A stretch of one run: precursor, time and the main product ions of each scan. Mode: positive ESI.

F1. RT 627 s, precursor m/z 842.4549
87.0446 : 5; 89.0602 : 11; 91.0578 : 6; 95.0163 : 6; 103.0757 : 100; 104.0790 : 6; 133.0860 : 6; 147.0470 : 8; 147.1015 : 17; 225.0429 : 6; 299.0617 : 4; 447.3467 : 4

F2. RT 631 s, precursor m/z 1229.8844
89.0606 : 4; 103.0757 : 43; 147.1016 : 7; 225.0439 : 2; 309.2813 : 5; 310.2840 : 5; 311.2919 : 4; 312.2966 : 2; 947.6326 : 4; 1229.8839 : 100

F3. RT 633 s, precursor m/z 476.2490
103.0766 : 4; 111.0455 : 15; 155.0702 : 100; 156.0754 : 9; 173.0833 : 17; 200.2372 : 95; 201.2408 : 18; 217.1106 : 24; 389.1876 : 10; 433.2068 : 82; 434.2104 : 17

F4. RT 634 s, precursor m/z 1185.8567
89.0611 : 2; 103.0757 : 24; 133.0876 : 1; 147.1015 : 5; 225.0455 : 2; 309.2787 : 5; 310.2818 : 4; 311.2948 : 3; 447.3523 : 1; 903.5965 : 4; 904.6206 : 2; 1185.8566 : 100

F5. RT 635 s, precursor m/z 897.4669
89.0611 : 10; 95.0164 : 6; 103.0757 : 100; 104.0790 : 5; 133.0860 : 5; 147.0474 : 7; 147.1015 : 19; 225.0427 : 4; 299.0628 : 4; 309.2782 : 5

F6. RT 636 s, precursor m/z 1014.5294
89.0602 : 10; 91.0579 : 4; 95.0164 : 7; 103.0757 : 100; 104.0790 : 5; 133.0862 : 4; 147.0470 : 5; 147.1015 : 18; 225.0462 : 5; 447.3482 : 4

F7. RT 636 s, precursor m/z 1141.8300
89.0609 : 2; 95.0170 : 2; 103.0757 : 25; 104.0798 : 1; 133.0876 : 2; 147.1013 : 5; 225.0460 : 2; 309.2792 : 3; 310.2869 : 2; 311.2920 : 2; 859.5723 : 5; 860.5952 : 2; 1141.8300 : 100

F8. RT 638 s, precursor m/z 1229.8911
89.0608 : 9; 103.0757 : 100; 147.1033 : 23; 1229.8832 : 88

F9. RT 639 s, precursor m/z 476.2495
111.0455 : 13; 155.0702 : 100; 156.0750 : 5; 173.0812 : 21; 200.2372 : 85; 201.2403 : 21; 217.1072 : 16; 389.1870 : 12; 433.1527 : 5; 433.2065 : 71; 434.2116 : 18

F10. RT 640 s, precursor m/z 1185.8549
89.0606 : 5; 95.0167 : 3; 103.0757 : 36; 147.0478 : 1; 147.1015 : 8; 225.0433 : 2; 309.2805 : 4; 310.2843 : 5; 311.2903 : 4; 903.6050 : 3; 904.6119 : 2; 1185.8572 : 100

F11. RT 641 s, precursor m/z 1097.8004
89.0604 : 3; 95.0172 : 2; 103.0757 : 29; 147.1016 : 4; 309.2835 : 2; 310.2891 : 2; 447.3535 : 1; 815.5490 : 3; 816.5706 : 2; 1097.8044 : 100

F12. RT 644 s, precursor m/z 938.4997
87.0448 : 4; 89.0603 : 11; 91.0587 : 4; 95.0164 : 6; 103.0757 : 100; 104.0791 : 5; 133.0859 : 5; 147.0472 : 8; 147.1017 : 20; 225.0427 : 7

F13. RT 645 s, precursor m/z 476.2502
111.0454 : 9; 155.0701 : 56; 173.0831 : 11; 200.2371 : 100; 201.2406 : 23; 217.1105 : 15; 389.1861 : 9; 433.2068 : 56; 434.2107 : 18

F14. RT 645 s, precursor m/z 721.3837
87.0455 : 5; 89.0602 : 14; 95.0174 : 9; 103.0757 : 100; 133.0876 : 6; 147.0491 : 8; 147.1035 : 16; 225.0463 : 6; 281.2479 : 9; 309.2795 : 10; 447.3522 : 5; 687.4771 : 5

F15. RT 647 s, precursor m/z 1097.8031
89.0608 : 1; 103.0757 : 16; 147.1035 : 3; 270.3172 : 1; 815.5494 : 4; 816.5643 : 2; 1097.8044 : 100

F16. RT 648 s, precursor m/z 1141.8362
89.0610 : 1; 90.9778 : 2; 103.0758 : 17; 104.0797 : 1; 147.0926 : 1; 147.1035 : 4; 158.9659 : 3; 169.9343 : 1; 226.9551 : 5; 309.2870 : 1; 319.1735 : 1; 329.2466 : 1; 362.9335 : 1; 414.8961 : 1; 583.0886 : 1; 726.6957 : 1; 859.5791 : 2; 860.5950 : 1; 1096.7681 : 1; 1141.8297 : 100

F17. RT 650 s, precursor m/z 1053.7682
89.0611 : 8; 90.9780 : 10; 91.0586 : 3; 103.0757 : 75; 147.1035 : 11; 158.9664 : 8; 226.9544 : 10; 1053.7777 : 100

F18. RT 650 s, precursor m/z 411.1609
90.9781 : 5; 107.9681 : 1; 140.0685 : 6; 184.8922 : 2; 189.0173 : 1; 240.2722 : 1; 300.2925 : 1; 301.1461 : 2; 343.2237 : 1; 355.6551 : 1; 411.1621 : 100

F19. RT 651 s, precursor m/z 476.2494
90.9771 : 33; 111.0448 : 6; 155.0701 : 54; 173.0832 : 12; 200.2372 : 100; 201.2415 : 25; 217.1107 : 11; 433.2068 : 44; 434.2180 : 9

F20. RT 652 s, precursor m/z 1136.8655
81.0713 : 4; 95.0860 : 4; 103.0757 : 15; 309.2785 : 100; 310.2819 : 18

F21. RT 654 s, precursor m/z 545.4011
200.2371 : 100; 201.2406 : 14; 270.3152 : 34; 271.3186 : 7

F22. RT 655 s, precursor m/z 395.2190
115.9657 : 16; 116.9721 : 49; 116.9861 : 22; 130.1609 : 27; 130.9999 : 23; 143.0020 : 16; 145.0178 : 19; 158.9951 : 39; 167.0388 : 17; 170.9972 : 19; 173.0107 : 61; 174.9926 : 78; 175.0084 : 19; 176.9882 : 21; 177.0057 : 50; 179.0043 : 15; 181.0549 : 17; 185.0129 : 20; 187.0289 : 23; 189.0058 : 83; 191.0040 : 21; 191.0235 : 18; 199.0265 : 27; 203.0211 : 30; 209.0864 : 18; 313.1734 : 26; 330.8216 : 24; 331.1776 : 100; 332.1805 : 29; 332.8204 : 20; 333.1734 : 37; 334.8115 : 29; 349.1881 : 84; 350.1979 : 16; 351.1843 : 30; 367.2000 : 24

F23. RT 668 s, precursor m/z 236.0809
83.0504 : 6; 83.0869 : 6; 84.9602 : 11; 111.0445 : 15; 113.9652 : 9; 119.0032 : 7; 155.0703 : 69; 155.9763 : 7; 156.0760 : 9; 159.0694 : 6; 163.0276 : 35; 169.9329 : 13; 172.0593 : 7; 173.0810 : 13; 181.0409 : 8; 181.0646 : 9; 183.9119 : 21; 185.9293 : 5; 193.1000 : 15; 197.8930 : 6; 201.9230 : 25; 203.9412 : 15; 213.8929 : 6; 213.9225 : 100; 214.0855 : 30; 217.1104 : 7; 219.9367 : 9; 229.0781 : 10; 231.9368 : 15; 236.0804 : 83

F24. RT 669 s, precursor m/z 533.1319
102.0931 : 5; 155.0720 : 20; 160.9903 : 6; 178.9998 : 50; 245.0131 : 9; 245.0484 : 13; 246.1366 : 4; 267.0566 : 24; 271.0256 : 60; 289.0363 : 60; 315.0574 : 26; 377.0897 : 87; 378.0998 : 24; 438.0186 : 5; 445.0472 : 4; 505.1427 : 8; 533.1303 : 100

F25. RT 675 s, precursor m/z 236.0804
111.0445 : 8; 113.9654 : 7; 155.0703 : 32; 155.9767 : 9; 156.0754 : 4; 159.0692 : 4; 163.0277 : 14; 169.9330 : 17; 172.0592 : 5; 173.0810 : 10; 181.0403 : 5; 183.9148 : 22; 185.9303 : 7; 193.0973 : 8; 201.9227 : 26; 203.9382 : 21; 213.8929 : 5; 213.9225 : 100; 214.0856 : 11; 214.9264 : 9; 219.9336 : 10; 226.8973 : 6; 231.9331 : 17; 236.0802 : 33

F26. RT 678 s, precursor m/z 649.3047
76.0028 : 4; 111.0455 : 8; 155.0702 : 100; 156.0750 : 7; 173.0830 : 19; 217.1105 : 24; 304.2514 : 4; 369.0069 : 4; 410.0989 : 4; 521.3762 : 5

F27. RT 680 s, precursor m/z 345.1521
111.0456 : 4; 155.0723 : 15; 173.0826 : 6; 322.8663 : 4; 345.1517 : 100

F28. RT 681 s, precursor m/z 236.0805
111.0444 : 6; 113.9652 : 4; 155.0702 : 18; 163.0299 : 8; 169.9328 : 20; 173.0808 : 5; 183.9121 : 23; 185.9306 : 7; 193.0970 : 6; 201.9225 : 26; 203.9382 : 23; 213.8938 : 5; 213.9225 : 100; 214.0854 : 6; 214.9230 : 6; 219.9329 : 9; 231.9331 : 16; 236.0802 : 21

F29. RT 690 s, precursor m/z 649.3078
111.0452 : 16; 155.0701 : 100; 173.0829 : 20; 217.1071 : 32; 308.1287 : 4; 588.4802 : 5

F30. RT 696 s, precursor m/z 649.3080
109.1335 : 4; 111.0449 : 6; 125.8439 : 5; 155.0722 : 100; 173.0832 : 24; 217.1102 : 21; 350.8710 : 4; 355.3906 : 4; 413.7441 : 4; 556.4531 : 5

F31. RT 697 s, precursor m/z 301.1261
98.1315 : 3; 135.0545 : 4; 155.0719 : 6; 173.0820 : 5; 192.9140 : 4; 195.8965 : 14; 206.8909 : 22; 213.9079 : 8; 224.8976 : 32; 236.8825 : 5; 251.8851 : 51; 254.8502 : 15; 254.8910 : 10; 256.8527 : 6; 265.9281 : 4; 267.8988 : 5; 268.8538 : 8; 269.8538 : 6; 274.8629 : 5; 274.9055 : 5; 277.8702 : 8; 278.8753 : 9; 279.8699 : 7; 301.1258 : 100

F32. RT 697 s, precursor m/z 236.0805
155.0701 : 15; 163.0276 : 7; 169.9327 : 17; 173.0813 : 4; 183.9120 : 20; 185.9277 : 6; 201.9225 : 24; 203.9382 : 22; 213.9224 : 100; 214.0855 : 5; 214.9265 : 8; 219.9330 : 9; 231.9332 : 16; 236.0803 : 17

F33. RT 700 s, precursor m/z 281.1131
89.0602 : 29; 107.0718 : 26; 175.0501 : 17; 193.1000 : 28; 197.8927 : 4; 208.8866 : 8; 215.9035 : 4; 219.0763 : 100; 220.0795 : 14; 226.8960 : 4; 231.8998 : 19; 236.8822 : 13; 237.0866 : 31; 238.0915 : 5; 241.8862 : 8; 253.8848 : 13; 254.8917 : 4; 259.8945 : 13

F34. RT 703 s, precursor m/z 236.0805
111.0444 : 4; 155.0703 : 17; 163.0276 : 6; 169.9328 : 16; 173.0809 : 5; 183.9120 : 24; 185.9277 : 5; 201.9227 : 25; 203.9383 : 20; 213.9225 : 100; 214.0857 : 6; 214.9265 : 7; 219.9331 : 9; 231.9332 : 16; 236.0802 : 17

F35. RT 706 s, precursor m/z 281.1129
89.0611 : 31; 107.0719 : 29; 147.0564 : 6; 175.0501 : 18; 193.0976 : 32; 208.8851 : 8; 219.0764 : 100; 220.0834 : 16; 226.8979 : 10; 231.8988 : 17; 236.8828 : 12; 237.0869 : 41; 253.8859 : 12; 259.8985 : 8

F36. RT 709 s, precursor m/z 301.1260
76.9596 : 3; 155.0713 : 4; 195.8812 : 4; 195.8973 : 8; 206.8901 : 5; 224.9014 : 17; 241.1764 : 3; 251.8854 : 24; 254.8511 : 11; 278.8766 : 5; 301.1254 : 100

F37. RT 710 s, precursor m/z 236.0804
111.0444 : 5; 155.0701 : 20; 163.0275 : 10; 169.9327 : 20; 173.0831 : 4; 183.9121 : 23; 185.9279 : 7; 201.9225 : 25; 203.9382 : 24; 213.9224 : 100; 214.0888 : 6; 214.9228 : 9; 219.9330 : 11; 231.9332 : 18; 236.0802 : 23

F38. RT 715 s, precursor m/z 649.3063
111.0446 : 7; 155.0703 : 100; 156.0755 : 7; 173.0834 : 34; 217.1103 : 30; 244.9654 : 7; 605.2877 : 7; 615.6172 : 6

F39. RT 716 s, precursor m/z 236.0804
111.0444 : 5; 155.0702 : 21; 163.0277 : 10; 169.9329 : 20; 173.0807 : 5; 183.9120 : 20; 185.9276 : 6; 193.0972 : 4; 201.9225 : 25; 203.9382 : 23; 213.9225 : 100; 214.0888 : 5; 214.9229 : 8; 219.9331 : 10; 231.9330 : 16; 236.0804 : 25

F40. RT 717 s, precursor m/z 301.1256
84.9611 : 3; 105.0741 : 3; 155.0718 : 5; 171.8413 : 3; 183.8214 : 2; 195.8974 : 3; 206.8900 : 4; 218.0419 : 3; 224.8998 : 5; 251.8896 : 21; 254.8522 : 12; 277.8674 : 6; 301.1254 : 100

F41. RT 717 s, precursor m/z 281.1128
89.0611 : 33; 107.0705 : 28; 147.0566 : 5; 175.0502 : 20; 193.1000 : 23; 208.8863 : 4; 219.0761 : 100; 220.0799 : 19; 231.9033 : 13; 236.8823 : 10; 237.0871 : 43; 238.0928 : 4; 253.8840 : 9; 259.8988 : 4

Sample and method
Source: Homo sapiens
Acquired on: Q Exactive
Preparation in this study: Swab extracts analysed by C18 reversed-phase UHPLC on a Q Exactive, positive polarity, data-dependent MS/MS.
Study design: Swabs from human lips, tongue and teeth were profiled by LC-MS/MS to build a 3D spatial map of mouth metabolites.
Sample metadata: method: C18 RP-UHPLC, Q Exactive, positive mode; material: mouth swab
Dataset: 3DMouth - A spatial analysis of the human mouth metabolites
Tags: Human, Swab, Mouth, Teeth
MassIVE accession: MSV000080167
